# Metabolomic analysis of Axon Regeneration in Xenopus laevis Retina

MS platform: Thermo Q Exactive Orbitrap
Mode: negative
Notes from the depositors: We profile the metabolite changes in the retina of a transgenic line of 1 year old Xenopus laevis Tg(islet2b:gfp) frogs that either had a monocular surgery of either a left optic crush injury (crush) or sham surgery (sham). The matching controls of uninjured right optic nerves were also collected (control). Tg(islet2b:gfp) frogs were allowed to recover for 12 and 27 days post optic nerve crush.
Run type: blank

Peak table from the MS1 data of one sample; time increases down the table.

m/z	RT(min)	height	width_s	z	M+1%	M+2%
146.9375	8.68	5.6e3	9	-	-	-
137.0080	8.68	3.9e3	8	-	-	-
128.8768	8.68	2.2e3	12	-	-	-
789.1353	8.68	8.5e2	43	-	-	-
112.9862	8.68	6.3e2	12	-	-	-
190.9276	8.71	2.5e4	13	-	-	-
170.8698	8.71	1.6e4	14	-	-	-
172.8669	8.71	9.1e3	14	-	-	-
204.9434	8.71	8.9e3	13	-	-	-
189.9307	8.71	8.1e3	14	-	-	-
258.9156	8.71	5.5e3	16	-	-	-
203.9465	8.71	3.1e3	16	-	-	-
160.8410	8.73	8.6e4	13	-	-	-
180.8987	8.73	8.3e3	12	-	-	-
187.8602	8.73	4.6e3	14	-	-	-
126.8798	8.73	4.1e3	8	-	-	-
138.8589	8.73	4.1e3	12	-	-	-
189.8572	8.73	3.0e3	13	-	-	-
194.9145	8.73	2.3e3	11	-	-	-
326.9031	8.73	1.5e3	14	-	-	-
196.9116	8.73	8.6e2	9	-	-	-
271.9344	8.73	8.0e2	9	-	-	-
336.8585	8.73	5.6e2	9	-	-	-
312.7311	8.73	3.4e2	9	-	-	-
170.8715	8.76	5.9e2	14	-	-	-
134.8637	8.78	5.5e4	6	-	-	-
253.7723	8.78	6.2e2	30	-	-	-
80.9735	8.81	2.8e4	6	-	-	-
105.0180	8.81	2.0e4	6	-	-	-
82.9705	8.81	1.2e4	5	-	-	-
92.0057	8.81	8.0e3	6	-	-	-
102.9555	8.81	6.6e3	8	-	-	-
96.9587	8.81	4.2e3	6	-	-	-
93.0066	8.81	3.4e3	20	-	-	-
107.9925	8.81	2.7e3	8	-	-	-
84.9498	8.81	2.4e3	13	-	-	-
272.9314	8.81	2.0e3	12	-	-	-
362.9694	8.81	8.3e2	26	-	-	-
183.8475	8.81	5.5e2	9	-	-	-
164.8351	8.83	1.2e4	8	-	-	-
82.9528	8.83	7.9e3	9	-	-	-
110.9987	8.83	1.2e3	13	-	-	-
87.6830	8.83	1.1e3	19	-	-	-
219.8548	8.83	4.1e2	13	-	-	-
70.6086	8.83	2.4e2	14	-	-	-
155.8730	8.86	6.1e4	27	1	2	-
105.9591	8.86	1.6e4	11	-	-	-
159.8683	8.86	8.5e3	27	-	-	-
286.0807	8.86	5.5e3	19	-	-	-
138.8589	8.86	4.8e3	13	-	-	-
256.0492	8.86	1.9e3	46	-	-	-
178.8145	8.86	1.4e3	38	-	-	-
153.9910	8.86	1.1e3	36	-	-	-
247.8095	8.86	3.4e2	9	-	-	-
134.8644	8.89	6.6e4	9	-	-	-
160.8413	8.89	2.5e4	6	-	-	-
87.6830	8.89	9.1e2	67	-	-	-
258.0463	8.89	7.8e2	53	-	-	-
162.8380	8.94	8.1e4	6	-	-	-
80.9735	8.94	2.8e4	6	-	-	-
105.0180	8.94	2.1e4	6	-	-	-
158.9774	8.94	1.1e4	6	-	-	-
102.9555	8.94	8.7e3	8	-	-	-
92.0057	8.94	7.4e3	6	-	-	-
205.8390	8.94	2.4e3	6	-	-	-
170.8322	8.94	1.5e3	14	-	-	-
191.9289	8.94	7.8e2	13	-	-	-
186.1028	8.94	7.5e2	56	-	-	-
236.0955	8.94	6.7e2	11	-	-	-
310.9307	8.94	6.6e2	13	-	-	-
789.1106	8.97	4.2e2	6	-	-	-
144.8928	8.97	4.1e2	23	-	-	-
180.8987	8.99	9.6e3	8	-	-	-
128.8768	8.99	2.6e3	6	-	-	-
145.9406	8.99	2.5e3	11	-	-	-
384.9351	8.99	1.5e3	13	-	-	-
142.8955	8.99	1.1e3	19	-	-	-
150.9458	8.99	8.5e2	17	-	-	-
165.8356	8.99	7.5e2	6	-	-	-
249.9414	8.99	7.5e2	6	-	-	-
193.9176	8.99	7.0e2	11	-	-	-
175.9677	8.99	6.0e2	19	-	-	-
257.7677	8.99	6.0e2	11	-	-	-
194.9235	8.99	5.2e2	11	-	-	-
265.1478	8.99	4.3e2	11	-	-	-
161.8641	8.99	4.0e2	8	-	-	-
254.9165	8.99	3.4e2	9	-	-	-
190.9276	9.02	2.8e4	11	1	4	6
172.0870	9.02	2.5e4	33	1	12	-
180.9721	9.02	2.0e4	13	1	4	-
170.8698	9.02	1.9e4	11	-	-	-
174.9551	9.02	1.4e4	9	-	-	-
204.9434	9.02	1.2e4	9	-	-	-
172.8669	9.02	1.2e4	11	-	-	-
189.9307	9.02	1.0e4	11	-	-	-
248.9601	9.02	9.7e3	13	1	5	-
127.0000	9.02	8.9e3	9	-	-	-
129.9746	9.02	7.0e3	11	-	-	-
172.9932	9.02	7.0e3	11	-	-	-
158.8456	9.02	7.0e3	11	-	-	-
258.9156	9.02	6.6e3	11	-	-	-
128.9583	9.02	6.4e3	9	-	-	-
146.9375	9.02	5.8e3	8	-	-	-
188.9709	9.02	4.6e3	8	-	-	-
126.8798	9.02	4.6e3	8	-	-	-
203.9465	9.02	4.5e3	8	-	-	-
184.8856	9.02	4.5e3	8	-	-	-
226.9654	9.02	4.0e3	9	-	-	-
316.9476	9.02	3.6e3	11	-	-	-
166.8322	9.02	3.6e3	13	-	-	-
179.9018	9.02	3.5e3	9	-	-	-
189.8572	9.02	3.1e3	11	-	-	-
242.9431	9.02	3.0e3	9	-	-	-
170.9432	9.02	3.0e3	13	-	-	-
248.8867	9.02	2.9e3	9	-	-	-
137.0080	9.02	2.9e3	8	-	-	-
257.9187	9.02	2.8e3	9	-	-	-
194.9879	9.02	2.8e3	11	-	-	-
164.9262	9.02	2.7e3	8	-	-	-
161.8413	9.02	2.7e3	14	-	-	-
262.9759	9.02	2.7e3	13	-	-	-
169.8729	9.02	2.6e3	13	-	-	-
163.8385	9.02	2.6e3	14	-	-	-
159.9783	9.02	2.5e3	13	-	-	-
186.8827	9.02	2.5e3	11	-	-	-
148.9486	9.02	2.4e3	11	-	-	-
119.9457	9.02	2.4e3	8	-	-	-
272.9314	9.02	2.4e3	8	-	-	-
136.9086	9.02	2.1e3	11	-	-	-
171.8700	9.02	1.8e3	11	-	-	-
174.8640	9.02	1.8e3	8	-	-	-
218.9591	9.02	1.8e3	8	-	-	-
164.9465	9.02	1.6e3	11	-	-	-
330.9634	9.02	1.5e3	14	-	-	-
216.9366	9.02	1.4e3	8	-	-	-
130.9825	9.02	1.4e3	8	-	-	-
247.8897	9.02	1.3e3	13	-	-	-
230.7658	9.02	9.1e2	25	-	-	-
121.9428	9.02	8.8e2	9	-	-	-
162.9646	9.02	8.8e2	9	-	-	-
196.9116	9.02	8.7e2	11	-	-	-
130.9562	9.02	8.6e2	13	-	-	-
325.1841	9.02	8.5e2	11	-	-	-
240.9283	9.02	8.3e2	9	-	-	-
197.8890	9.02	8.0e2	27	-	-	-
305.9630	9.02	7.3e2	30	-	-	-
262.9026	9.02	6.9e2	11	-	-	-
311.1686	9.02	6.3e2	9	-	-	-
307.9604	9.02	5.5e2	33	-	-	-
333.9379	9.02	5.4e2	13	-	-	-
116.9712	9.02	4.8e2	11	-	-	-
215.8680	9.02	3.8e2	11	-	-	-
119.0337	9.04	1.1e4	14	-	-	-
102.9555	9.04	6.7e3	5	-	-	-
187.8601	9.04	4.9e3	9	-	-	-
182.8958	9.04	4.0e3	11	-	-	-
146.9648	9.04	3.9e3	13	-	-	-
194.9145	9.04	3.3e3	9	-	-	-
421.2264	9.04	3.2e3	11	-	-	-
104.9525	9.04	2.5e3	17	-	-	-
238.9312	9.04	2.0e3	13	-	-	-
264.9342	9.04	1.8e3	9	-	-	-
196.9462	9.04	1.5e3	20	-	-	-
94.9237	9.04	1.3e3	28	-	-	-
172.9403	9.04	1.1e3	16	-	-	-
318.9243	9.04	1.0e3	11	-	-	-
159.9808	9.04	9.4e2	11	-	-	-
398.9507	9.04	9.1e2	19	-	-	-
202.9866	9.04	8.8e2	11	-	-	-
334.9019	9.04	8.3e2	9	-	-	-
154.9177	9.04	7.8e2	11	-	-	-
207.9179	9.04	7.6e2	42	-	-	-
197.8071	9.04	7.0e2	16	-	-	-
117.0180	9.04	6.2e2	11	-	-	-
308.9689	9.04	6.2e2	8	-	-	-
452.9226	9.04	6.2e2	11	-	-	-
195.8100	9.04	6.0e2	11	-	-	-
134.8637	9.07	6.4e4	16	-	-	-
105.9591	9.07	1.0e4	6	-	-	-
234.7609	9.07	7.5e2	8	-	-	-
87.6854	9.07	4.8e2	9	-	-	-
132.8683	9.10	1.7e3	16	-	-	-
227.7931	9.10	1.4e3	14	-	-	-
87.6842	9.10	6.9e2	13	-	-	-
386.0744	9.10	4.3e2	16	-	-	-
105.0180	9.12	2.7e4	11	-	-	-
80.9735	9.12	2.2e4	11	-	-	-
92.0057	9.12	7.2e3	9	-	-	-
96.9587	9.12	3.0e3	13	-	-	-
87.6859	9.12	5.2e2	6	-	-	-
87.6790	9.20	9.8e2	42	-	-	-
162.9021	9.20	4.4e2	14	-	-	-
134.8643	9.23	7.4e4	11	-	-	-
155.8731	9.23	6.6e4	11	-	-	-
157.8712	9.23	2.3e4	41	-	-	-
178.8795	9.23	1.8e4	19	-	-	-
105.9591	9.23	1.5e4	11	-	-	-
224.8029	9.23	1.7e3	59	-	-	-
132.8692	9.23	7.1e2	11	-	-	-
174.8278	9.23	6.0e2	36	-	-	-
131.9890	9.23	4.8e2	27	-	-	-
80.9735	9.25	1.5e4	6	-	-	-
92.0057	9.25	5.4e3	6	-	-	-
102.9555	9.25	4.7e3	8	-	-	-
104.9525	9.25	1.8e3	6	-	-	-
228.9024	9.25	3.7e2	16	-	-	-
162.8381	9.28	8.5e4	6	1	3	33
190.9277	9.28	1.8e4	6	1	4	-
170.8699	9.28	1.4e4	6	-	-	-
189.9308	9.28	7.2e3	6	-	-	-
180.8988	9.28	6.9e3	6	-	-	-
129.9746	9.28	6.4e3	14	-	-	-
226.9655	9.28	4.0e3	13	-	-	-
186.8827	9.28	2.0e3	8	-	-	-
172.8292	9.28	1.4e3	11	-	-	-
118.0034	9.28	6.3e2	8	-	-	-
126.9347	9.28	4.0e2	9	-	-	-
134.8637	9.31	7.9e4	11	-	-	-
159.8683	9.31	1.0e4	33	-	-	-
127.0001	9.31	8.2e3	9	-	-	-
138.8590	9.31	6.7e3	25	-	-	-
119.9457	9.31	2.7e3	14	-	-	-
145.9406	9.31	1.6e3	13	-	-	-
159.8441	9.31	1.4e3	33	-	-	-
130.9562	9.31	1.1e3	11	-	-	-
247.8898	9.31	1.1e3	8	-	-	-
150.9458	9.31	8.5e2	11	-	-	-
148.0063	9.31	7.8e2	25	-	-	-
230.7659	9.31	7.7e2	39	-	-	-
340.9188	9.31	7.4e2	8	-	-	-
112.9864	9.31	6.8e2	11	-	-	-
265.9506	9.31	6.7e2	17	-	-	-
91.8758	9.31	6.1e2	78	-	-	-
180.8119	9.31	5.5e2	14	-	-	-
144.8927	9.31	5.1e2	8	-	-	-
80.9735	9.36	8.1e3	13	-	-	-
105.0180	9.38	2.4e4	6	-	-	-
180.9722	9.38	1.6e4	14	1	4	-
119.0337	9.38	1.4e4	6	-	-	-
204.9434	9.38	1.1e4	6	-	-	-
172.8669	9.38	1.1e4	6	-	-	-
172.9932	9.38	8.1e3	13	-	-	-
128.9584	9.38	5.2e3	6	-	-	-
203.9465	9.38	4.7e3	6	-	-	-
184.8857	9.38	4.7e3	6	-	-	-
146.9648	9.38	3.8e3	14	-	-	-
272.9315	9.38	2.7e3	13	-	-	-
174.8640	9.38	2.2e3	6	-	-	-
136.9086	9.38	2.1e3	13	-	-	-
137.0080	9.38	2.0e3	24	-	-	-
326.9032	9.38	1.4e3	11	-	-	-
193.9176	9.38	1.4e3	13	-	-	-
114.9886	9.38	1.2e3	27	-	-	-
306.9190	9.38	9.3e2	20	-	-	-
202.9481	9.38	8.3e2	9	-	-	-
332.9217	9.38	7.0e2	11	-	-	-
214.1343	9.38	6.9e2	42	-	-	-
197.8071	9.38	6.2e2	12	-	-	-
175.9678	9.38	5.6e2	19	-	-	-
142.9806	9.38	5.2e2	17	-	-	-
231.0706	9.38	4.8e2	14	-	-	-
191.9281	9.41	5.7e2	22	-	-	-
155.8731	9.44	6.3e4	13	-	-	-
157.8701	9.44	1.4e4	16	-	-	-
87.6784	9.44	8.2e2	25	-	-	-
305.9630	9.46	6.9e2	19	-	-	-
190.9276	9.51	2.8e4	6	-	-	-
174.9551	9.51	2.7e4	6	-	-	-
170.8698	9.51	2.5e4	8	-	-	-
80.9735	9.51	2.3e4	6	-	-	-
158.9775	9.51	2.0e4	6	1	4	-
180.9722	9.51	1.8e4	6	-	-	-
204.9434	9.51	1.7e4	8	-	-	-
172.8669	9.51	1.4e4	14	-	-	-
189.9308	9.51	1.3e4	13	-	-	-
188.9709	9.51	1.2e4	6	-	-	-
127.0001	9.51	1.2e4	6	-	-	-
172.9932	9.51	1.1e4	8	-	-	-
180.8988	9.51	1.1e4	8	-	-	-
82.9527	9.51	8.4e3	5	-	-	-
248.9601	9.51	7.9e3	6	-	-	-
158.8456	9.51	7.8e3	13	-	-	-
258.9156	9.51	7.2e3	9	-	-	-
92.0057	9.51	7.1e3	8	-	-	-
102.9555	9.51	6.9e3	6	-	-	-
129.9746	9.51	6.8e3	6	-	-	-
146.9375	9.51	6.2e3	9	-	-	-
184.8856	9.51	6.1e3	14	-	-	-
128.9584	9.51	5.8e3	6	-	-	-
203.9464	9.51	5.8e3	8	-	-	-
242.9431	9.51	5.6e3	6	-	-	-
187.8602	9.51	5.3e3	11	-	-	-
186.8827	9.51	4.8e3	14	-	-	-
164.9263	9.51	4.4e3	13	-	-	-
166.8322	9.51	4.3e3	8	-	-	-
126.8798	9.51	4.1e3	13	-	-	-
212.9785	9.51	4.0e3	54	-	-	-
158.9900	9.51	3.7e3	22	-	-	-
179.9018	9.51	3.6e3	8	-	-	-
272.9314	9.51	3.5e3	16	-	-	-
218.9591	9.51	3.5e3	20	-	-	-
421.2264	9.51	3.3e3	6	-	-	-
257.9188	9.51	3.2e3	13	-	-	-
159.9783	9.51	3.2e3	9	-	-	-
262.9759	9.51	3.1e3	6	-	-	-
182.8958	9.51	3.0e3	9	-	-	-
189.8572	9.51	3.0e3	22	-	-	-
84.9498	9.51	2.9e3	6	-	-	-
140.9850	9.51	2.6e3	14	-	-	-
218.0929	9.51	2.6e3	31	-	-	-
142.9740	9.51	2.6e3	9	-	-	-
169.8730	9.51	2.6e3	9	-	-	-
256.9589	9.51	2.5e3	14	-	-	-
209.0674	9.51	2.4e3	6	-	-	-
171.8701	9.51	2.1e3	13	-	-	-
188.9323	9.51	2.1e3	23	-	-	-
240.9812	9.51	2.1e3	28	-	-	-
238.9312	9.51	2.0e3	6	-	-	-
192.9281	9.51	1.8e3	31	-	-	-
164.9465	9.51	1.7e3	22	-	-	-
187.0090	9.51	1.6e3	30	-	-	-
168.8745	9.51	1.6e3	23	-	-	-
206.9438	9.51	1.5e3	36	-	-	-
384.9351	9.51	1.4e3	16	-	-	-
271.9346	9.51	1.1e3	36	-	-	-
310.9309	9.51	1.1e3	11	-	-	-
135.9698	9.51	1.1e3	17	-	-	-
208.9339	9.51	1.1e3	47	-	-	-
302.9519	9.51	1.0e3	27	-	-	-
191.9455	9.51	1.0e3	22	-	-	-
236.0866	9.51	8.8e2	6	-	-	-
138.0185	9.51	7.6e2	27	-	-	-
294.9820	9.51	6.9e2	59	-	-	-
227.9663	9.51	5.9e2	20	-	-	-
194.9145	9.54	3.2e3	25	-	-	-
248.8867	9.54	2.7e3	28	-	-	-
121.9428	9.54	7.3e2	24	-	-	-
161.8641	9.59	6.7e2	51	-	-	-
160.8410	9.62	8.5e4	6	-	-	-
162.8381	9.62	8.2e4	5	-	-	-
164.8351	9.62	2.7e4	6	-	-	-
190.9277	9.62	2.4e4	5	-	-	-
174.9552	9.62	2.0e4	6	-	-	-
158.9775	9.62	1.4e4	6	-	-	-
119.0337	9.62	1.3e4	11	1	5	-
128.9584	9.62	4.0e3	6	-	-	-
311.1686	9.62	7.6e2	22	-	-	-
87.6852	9.62	3.8e2	11	-	-	-
105.0180	9.64	2.7e4	8	-	-	-
80.9735	9.64	2.1e4	5	-	-	-
82.9527	9.64	5.4e3	17	-	-	-
93.0066	9.64	2.1e3	6	-	-	-
107.9925	9.64	1.9e3	9	-	-	-
94.9892	9.64	1.6e3	8	-	-	-
87.6815	9.67	6.5e2	16	-	-	-
87.6821	9.70	1.1e3	6	-	-	-
138.8590	9.72	4.2e3	11	-	-	-
162.8381	9.77	6.2e4	11	-	-	-
126.8798	9.77	2.8e3	9	-	-	-
334.9019	9.77	1.4e3	34	-	-	-
324.9465	9.77	9.8e2	32	-	-	-
87.6782	9.77	7.2e2	20	-	-	-
312.9727	9.77	7.1e2	45	-	-	-
156.9955	9.77	6.7e2	12	-	-	-
174.8277	9.77	5.0e2	12	-	-	-
131.9891	9.77	5.0e2	40	-	-	-
262.9026	9.77	4.8e2	12	-	-	-
180.8115	9.77	4.1e2	16	-	-	-
134.8637	9.80	7.9e4	12	-	-	-
136.8619	9.80	3.9e4	89	-	-	-
188.9709	9.80	9.4e3	12	-	-	-
123.9008	9.80	8.6e3	14	-	-	-
244.8064	9.80	4.4e3	34	-	-	-
158.8457	9.80	4.1e3	11	-	-	-
246.8047	9.80	4.0e3	15	-	-	-
125.8990	9.80	3.1e3	14	-	-	-
170.8323	9.80	2.5e3	11	-	-	-
125.8979	9.80	2.3e3	14	-	-	-
253.7723	9.80	1.2e3	14	-	-	-
255.7700	9.80	1.1e3	14	-	-	-
127.8961	9.80	9.8e2	17	-	-	-
139.8958	9.80	6.3e2	37	-	-	-
121.9118	9.80	5.9e2	17	-	-	-
178.8145	9.82	1.5e3	26	-	-	-
155.8731	9.85	8.3e4	6	-	-	-
178.8795	9.85	3.2e4	17	-	-	-
180.8754	9.85	2.6e3	17	-	-	-
163.9072	9.85	8.1e2	9	-	-	-
145.9985	9.85	4.1e2	9	-	-	-
87.6818	9.87	6.9e2	53	-	-	-
87.6824	9.87	6.5e2	28	-	-	-
165.9019	9.87	5.3e2	26	-	-	-
105.0180	9.93	2.7e4	5	-	-	-
80.9735	9.93	2.0e4	5	-	-	-
188.9708	9.93	8.2e3	8	-	-	-
126.9347	9.93	7.0e2	59	-	-	-
164.8351	9.95	1.8e4	14	-	-	-
158.8457	9.95	3.5e3	9	-	-	-
421.2263	9.95	2.7e3	16	-	-	-
272.9315	9.95	1.8e3	17	-	-	-
